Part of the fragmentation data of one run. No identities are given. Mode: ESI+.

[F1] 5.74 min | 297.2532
<mass>67.060 69.076 79.059 81.075 83.090 91.059 93.073 95.089 96.093 97.069 97.105 105.048 105.073 107.090 109.105 110.110 111.084 119.090 121.106 123.120 125.098 131.089 133.105 135.085 135.121 137.100 137.136 145.103 147.121 149.137 151.115 161.136 163.153 173.139 261.224 279.236</mass>
<height>18 10 25 72 17 20 38 100 9 16 15 8 27 48 74 9 8 26 41 27 11 22 35 9 61 9 16 14 20 21 11 28 10 9 20 30</height>

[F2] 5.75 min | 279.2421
<mass>67.059 79.058 81.075 83.089 91.058 93.074 95.090 97.068 97.105 105.074 107.090 109.104 117.074 119.088 121.106 123.083 123.122 131.089 133.104 135.083 135.119 137.099 137.137 145.105 147.120 149.099 149.137 159.123 161.136 163.152 173.137 177.015 187.151 193.977 235.001 261.225</mass>
<height>13 30 44 17 17 40 100 21 13 29 50 57 17 14 36 14 24 31 29 15 37 10 13 16 50 16 28 15 22 10 17 31 11 17 60 24</height>

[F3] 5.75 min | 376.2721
<mass>95.090 105.074 107.090 109.106 119.088 121.104 125.074 126.059 133.104 135.121 147.120 149.137 159.119 161.136 175.151 187.152 201.168 208.146 209.131 210.117 210.136 215.181 218.132 219.116 229.198 243.215 275.178 276.178 292.205 293.190 294.193 302.188 303.192 357.282 358.248 358.282</mass>
<height>7 4 7 7 5 7 9 5 8 8 8 8 5 9 5 5 7 16 42 6 5 5 21 9 5 5 28 4 100 42 8 94 16 24 12 8</height>

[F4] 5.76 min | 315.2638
<mass>67.060 69.074 79.059 81.075 83.090 91.058 93.074 95.090 96.093 97.069 97.106 105.074 107.089 109.105 111.085 119.090 121.105 123.120 131.090 133.104 135.120 137.100 137.136 139.115 145.105 147.120 149.100 149.136 155.110 159.120 161.136 173.125 187.151 243.213 261.224 279.234</mass>
<height>22 7 19 64 12 14 34 100 7 11 8 19 33 76 7 19 45 30 19 21 41 7 14 7 15 24 7 19 16 12 21 13 9 9 25 22</height>

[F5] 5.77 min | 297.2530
<mass>67.059 79.059 81.074 83.090 91.058 93.075 95.055 95.090 96.092 97.069 97.105 105.074 107.089 109.105 117.074 119.089 121.106 123.121 125.099 131.089 133.105 135.121 137.138 145.105 147.120 149.137 151.116 161.137 163.115 163.152 165.129 173.136 223.173 243.217 261.223 279.235</mass>
<height>24 19 90 19 26 40 9 100 12 15 22 17 51 67 12 22 35 25 11 23 20 38 11 26 24 19 20 22 8 7 9 14 8 7 31 30</height>

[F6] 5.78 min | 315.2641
<mass>67.060 69.075 79.059 81.075 83.090 91.058 93.074 95.090 96.092 97.069 97.106 105.074 107.090 109.105 119.089 121.104 123.120 131.089 133.105 135.120 137.099 137.136 139.114 145.105 147.120 149.136 151.114 155.109 159.120 161.137 163.151 173.125 175.151 187.151 261.224 279.234</mass>
<height>22 10 17 66 11 17 37 100 6 11 10 22 37 74 20 33 32 18 27 41 10 14 8 27 26 21 9 14 18 24 11 13 7 10 13 15</height>

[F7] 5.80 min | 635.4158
<mass>131.074 132.078 563.378 564.381 565.384</mass>
<height>6 3 100 34 7</height>

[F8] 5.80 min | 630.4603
<mass>103.079 117.095 131.074 132.077 175.135 189.116 247.157 305.198 563.378</mass>
<height>15 7 100 8 5 11 6 2 20</height>

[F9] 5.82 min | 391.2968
<mass>105.074 107.089 109.105 119.089 121.106 131.089 133.105 135.120 145.105 146.108 147.121 149.136 157.105 159.120 161.136 163.151 173.136 185.135 187.152 199.152 201.167 213.166 215.182 227.147 227.181 245.156 259.172 309.260 310.264 319.244 337.254 338.258 355.265 356.268 373.276 376.263</mass>
<height>7 9 7 8 7 6 8 7 48 6 17 22 6 14 11 5 5 7 7 23 18 13 20 6 10 8 5 100 19 8 21 6 56 14 8 6</height>

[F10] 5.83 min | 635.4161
<mass>131.073 563.377 564.381 565.380</mass>
<height>4 100 32 5</height>

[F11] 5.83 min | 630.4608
<mass>103.080 117.094 131.074 132.078 175.135 189.116 247.158 305.204 563.376</mass>
<height>13 9 100 9 5 11 3 2 19</height>

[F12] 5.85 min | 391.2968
<mass>81.074 95.090 105.074 107.089 109.105 119.089 121.105 131.089 133.104 135.120 145.105 146.108 147.120 149.136 159.120 161.136 171.120 173.137 175.151 185.136 187.151 199.152 201.166 213.166 215.182 227.183 245.157 309.260 310.264 319.244 327.271 337.255 338.258 355.265 356.268 373.277</mass>
<height>5 10 7 11 7 10 8 7 12 6 65 8 18 25 14 14 5 8 6 8 9 28 20 19 21 12 9 100 20 9 5 24 7 58 14 7</height>

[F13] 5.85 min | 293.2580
<mass>67.060 79.059 81.075 82.078 91.057 93.074 95.090 96.093 97.069 105.074 107.089 109.066 109.106 110.107 111.085 117.074 119.090 121.105 123.085 123.121 131.091 133.105 135.084 135.120 137.134 145.104 147.116 149.135 151.116 159.121 163.120 163.151 173.138 177.130 187.150 261.223</mass>
<height>17 16 65 6 5 21 100 5 4 6 17 4 42 5 4 4 12 12 4 17 14 15 4 21 4 10 5 14 4 11 3 9 11 5 7 5</height>

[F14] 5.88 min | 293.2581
<mass>67.060 79.059 81.075 82.080 91.059 93.073 95.090 96.094 105.049 105.074 106.077 107.089 109.067 109.105 110.110 117.075 119.090 121.105 123.120 131.090 133.104 135.121 137.137 145.104 147.119 149.100 149.135 151.115 151.151 159.120 161.136 163.116 163.151 173.135 187.152 261.228</mass>
<height>27 12 94 7 8 21 100 7 6 14 5 21 5 38 4 4 10 20 8 17 12 24 6 18 14 10 15 5 5 11 5 6 9 16 7 5</height>

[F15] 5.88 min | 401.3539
<mass>81.074 93.075 95.091 105.072 107.090 109.105 119.091 121.105 123.121 127.116 133.105 135.121 145.105 147.120 149.135 159.120 161.136 163.152 173.136 175.152 187.151 189.168 201.167 202.173 203.183 215.183 217.199 227.181 229.200 243.214 255.216 297.260 365.322 366.324 383.334 384.337</mass>
<height>11 16 17 16 29 23 21 26 22 35 32 57 15 53 33 27 40 32 13 28 25 30 33 9 27 36 11 13 13 27 14 28 39 11 100 27</height>

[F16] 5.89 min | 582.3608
<mass>128.054 146.064 147.067 174.058 175.062 192.069 193.073 337.255 355.265 356.269</mass>
<height>2 100 11 56 8 68 8 3 9 3</height>

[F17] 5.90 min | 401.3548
<mass>93.074 95.090 105.074 107.089 109.105 119.090 121.105 123.121 127.116 131.089 133.106 135.121 145.104 147.122 149.136 151.078 159.120 161.136 163.152 173.135 175.152 177.165 187.149 189.168 201.167 203.182 215.183 217.197 229.199 243.214 255.212 297.262 365.321 366.323 383.333 384.338</mass>
<height>18 41 30 50 43 21 66 20 18 19 34 67 17 60 45 14 26 55 22 23 33 12 24 36 36 36 49 16 26 16 13 15 23 14 100 18</height>

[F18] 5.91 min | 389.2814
<mass>95.090 107.089 109.105 119.089 121.105 131.089 133.106 145.105 147.120 149.137 157.105 159.121 161.136 171.119 185.136 197.136 199.151 201.166 211.150 213.166 215.182 227.182 229.161 243.141 245.157 307.245 308.248 309.261 325.255 326.260 327.270 335.240 337.255 353.249 355.264 371.260</mass>
<height>10 13 14 13 16 10 17 53 90 14 14 20 28 12 14 17 33 15 12 33 20 12 9 14 13 25 10 34 100 19 13 22 17 26 25 26</height>

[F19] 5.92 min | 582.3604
<mass>109.104 127.090 132.107 135.121 136.048 146.064 147.067 147.122 155.085 162.057 173.093 174.058 175.059 176.041 180.105 187.157 189.167 190.053 192.069 193.071 240.100 242.116 291.185 337.250 353.251 355.268 356.269 373.278 481.327 482.329 499.339 500.334 579.289 579.363</mass>
<height>3 7 3 2 2 100 9 2 6 5 2 43 4 2 3 3 2 8 47 3 3 3 2 3 3 10 5 3 5 5 3 5 3 4</height>

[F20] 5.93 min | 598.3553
<mass>126.026 145.106 146.064 147.067 147.120 159.121 161.137 162.059 163.061 190.053 191.056 199.153 208.064 209.066 213.167 227.146 227.180 241.198 245.157 273.188 319.245 337.255 338.257 355.265 356.269 373.277 462.269 463.271</mass>
<height>3 2 55 5 3 4 2 95 10 73 9 4 100 12 4 2 3 2 7 2 5 11 2 79 24 3 15 4</height>

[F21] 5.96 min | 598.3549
<mass>146.064 147.068 147.120 159.119 162.058 163.061 190.053 191.057 199.153 208.064 209.067 213.167 227.145 227.184 245.156 273.188 311.143 319.246 337.254 355.265 356.269 357.271 462.268 463.270</mass>
<height>40 5 2 2 100 8 69 7 3 94 12 3 3 2 5 2 3 2 8 72 20 3 10 3</height>

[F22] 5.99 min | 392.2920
<mass>79.062 81.074 85.033 86.037 91.058 93.075 95.090 105.073 106.078 107.091 119.088 131.089 133.068 133.104 135.120 137.137 143.089 144.105 145.104 147.084 147.118 151.077 157.054 159.117 161.099 161.136 183.068 189.166 203.183 204.187 213.164 215.181 231.177 309.261 333.208 355.263</mass>
<height>5 4 100 4 9 6 8 13 3 5 12 4 14 15 4 5 4 19 7 5 11 6 4 4 4 8 16 10 11 6 4 4 5 4 22 8</height>

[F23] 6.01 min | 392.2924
<mass>81.074 85.033 86.036 91.059 93.075 95.090 105.072 107.088 109.104 119.089 121.106 129.077 133.069 133.105 144.104 145.105 147.086 147.121 149.136 157.055 159.119 163.152 183.068 184.069 187.152 189.167 203.181 213.170 231.180 284.299 285.308 309.259 333.208 334.214 376.265 390.355</mass>
<height>3 100 4 7 5 5 4 3 2 8 5 3 6 10 10 4 7 6 3 3 3 3 17 3 2 3 7 3 3 9 3 2 20 4 2 4</height>

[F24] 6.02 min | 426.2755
<mass>95.089 98.989 105.072 107.089 119.089 121.105 123.048 123.119 133.105 135.086 135.124 145.105 147.120 149.100 149.137 151.078 155.013 157.105 161.134 175.120 187.113 189.130 189.165 199.147 211.211 213.165 241.195 254.250 255.212 255.250 267.177 285.245 286.249 287.250 409.309 409.345</mass>
<height>4 3 3 2 3 4 3 4 3 3 3 7 6 9 2 4 6 3 3 2 4 4 2 3 4 3 3 15 3 3 2 100 20 4 2 2</height>

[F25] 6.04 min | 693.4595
<mass>131.073 621.418 622.419 623.425</mass>
<height>16 100 33 9</height>

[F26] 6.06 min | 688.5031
<mass>103.079 117.095 131.073 132.077 175.136 189.115 219.161 233.176 247.157 305.198 621.420 671.460</mass>
<height>10 13 100 8 9 10 2 3 5 3 14 2</height>

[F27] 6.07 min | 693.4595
<mass>131.074 132.077 305.212 621.418 622.422 623.426</mass>
<height>9 5 4 100 38 8</height>

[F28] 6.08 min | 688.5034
<mass>103.079 117.095 131.074 132.077 175.136 189.115 233.176 247.156 305.198 621.421</mass>
<height>14 9 100 6 8 15 2 5 3 15</height>

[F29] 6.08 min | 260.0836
<mass>158.062 200.071 202.038 203.040 204.043 212.075 216.049 230.029 245.053 246.054 247.053</mass>
<height>6 13 6 29 7 11 20 16 100 11 6</height>

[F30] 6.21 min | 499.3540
<mass>93.074 105.075 121.106 131.086 135.120 145.104 147.120 149.100 149.136 184.077 189.131 191.147 195.008 281.124 306.282 333.242 337.255 449.257 462.266 479.314 496.327 497.328</mass>
<height>6 6 7 7 6 6 7 15 8 6 9 7 18 5 6 6 12 6 9 7 9 100</height>

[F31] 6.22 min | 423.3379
<mass>81.074 93.074 105.074 107.087 109.104 119.090 121.105 133.079 133.106 135.117 143.090 145.104 147.122 149.100 149.134 150.103 150.140 159.122 161.135 163.116 171.119 173.136 175.115 175.151 185.138 188.123 189.131 201.128 201.171 203.147 227.140 421.348</mass>
<height>2 2 2 5 5 3 7 2 2 4 3 4 2 100 4 11 2 7 3 2 3 2 3 2 10 2 10 2 2 5 3 3</height>

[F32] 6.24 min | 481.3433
<mass>84.086 121.105 130.087 135.120 147.118 149.100 151.081 161.136 165.092 173.137 175.116 184.077 185.080 189.129 191.106 201.129 201.165 203.144 215.182 299.257 306.281 307.284 308.288 313.215 339.265 340.274 341.209 397.276 398.278 409.350 463.325 479.283</mass>
<height>4 4 4 3 3 20 4 3 3 3 3 29 2 5 6 3 3 3 3 4 100 33 2 7 3 3 5 12 6 4 4 2</height>

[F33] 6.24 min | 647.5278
<mass>81.074 95.089 109.106 121.103 123.120 135.121 137.137 147.120 149.137 151.116 155.108 159.120 161.136 169.123 173.132 187.149 195.141 209.159 223.174 243.218 251.241 261.223 262.227 279.176 279.234 280.238 297.245 298.250 315.255 333.267 355.266</mass>
<height>3 6 7 4 6 5 3 3 4 2 2 2 3 2 2 2 2 4 3 3 2 26 6 2 100 20 33 7 3 2 2</height>

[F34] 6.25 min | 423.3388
<mass>105.075 107.090 121.105 145.105 147.122 149.100 149.136 150.103 159.121 161.135 173.136 175.115 185.135 189.131 190.135 201.131 201.168 203.145</mass>
<height>2 3 7 3 4 100 6 12 4 3 2 4 2 15 2 4 2 7</height>

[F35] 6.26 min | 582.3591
<mass>128.053 146.063 147.067 147.119 159.121 174.058 175.061 192.069 193.071 199.151 213.166 227.146 227.182 245.156 247.172 337.255 355.265 356.269 357.271</mass>
<height>2 100 10 2 2 67 8 90 12 2 2 2 2 5 2 3 73 19 2</height>

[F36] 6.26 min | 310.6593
<mass>81.074 93.074 95.090 105.076 107.091 109.105 119.089 123.048 137.065 143.088 145.104 147.122 157.105 159.121 161.135 173.136 184.009 185.133 186.027 199.152 202.020 204.037 220.030 222.047 223.051 227.183 230.015 238.041 240.056 248.026 249.028 254.207 266.036 267.039 284.046 293.212</mass>
<height>5 9 7 7 10 6 16 61 7 6 12 9 8 12 6 5 8 9 12 6 13 18 31 21 6 7 18 37 22 49 6 7 100 12 12 8</height>

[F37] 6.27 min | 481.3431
<mass>121.104 126.026 135.122 145.107 149.100 151.077 159.120 175.113 184.076 189.130 201.166 203.144 213.170 215.184 306.282 307.284 397.272 398.278 479.268</mass>
<height>11 10 11 9 59 11 11 21 28 23 9 8 14 11 100 35 29 8 11</height>

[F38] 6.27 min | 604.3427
<mass>146.065 174.058 192.068 193.073 214.050 215.053 266.036 355.267 356.270 413.269 414.274 421.072 431.274</mass>
<height>5 3 10 2 100 13 2 5 3 32 11 2 4</height>

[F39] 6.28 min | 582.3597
<mass>146.063 147.066 147.120 159.120 174.058 175.061 192.068 193.072 227.144 245.156 247.172 337.254 355.265 356.269 357.273</mass>
<height>100 10 2 2 62 8 85 10 2 5 3 3 73 19 3</height>

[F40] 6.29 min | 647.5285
<mass>81.075 93.073 95.089 96.095 109.105 111.085 123.121 133.105 135.121 137.137 139.117 147.121 151.115 151.152 155.113 159.123 161.137 165.128 173.134 179.149 187.150 195.141 209.156 243.215 261.223 262.227 277.217 279.234 280.239 281.240 293.213 297.244 298.247 335.218 355.263 555.859</mass>
<height>2 2 5 2 8 2 6 3 4 6 3 5 3 3 3 2 4 2 3 2 2 3 3 9 19 4 3 100 21 3 3 30 8 3 7 2</height>

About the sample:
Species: Mus musculus
MS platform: impact
Run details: extract: 50% methanol; material: feces; treatment: uninfected control; infection phase: post; time: day 49 post-infection; method: LC-MS C18 positive ESI, maXis Impact; health: healthy; latitude and longitude as deposited: 32.84 N, 117.26 W
MassIVE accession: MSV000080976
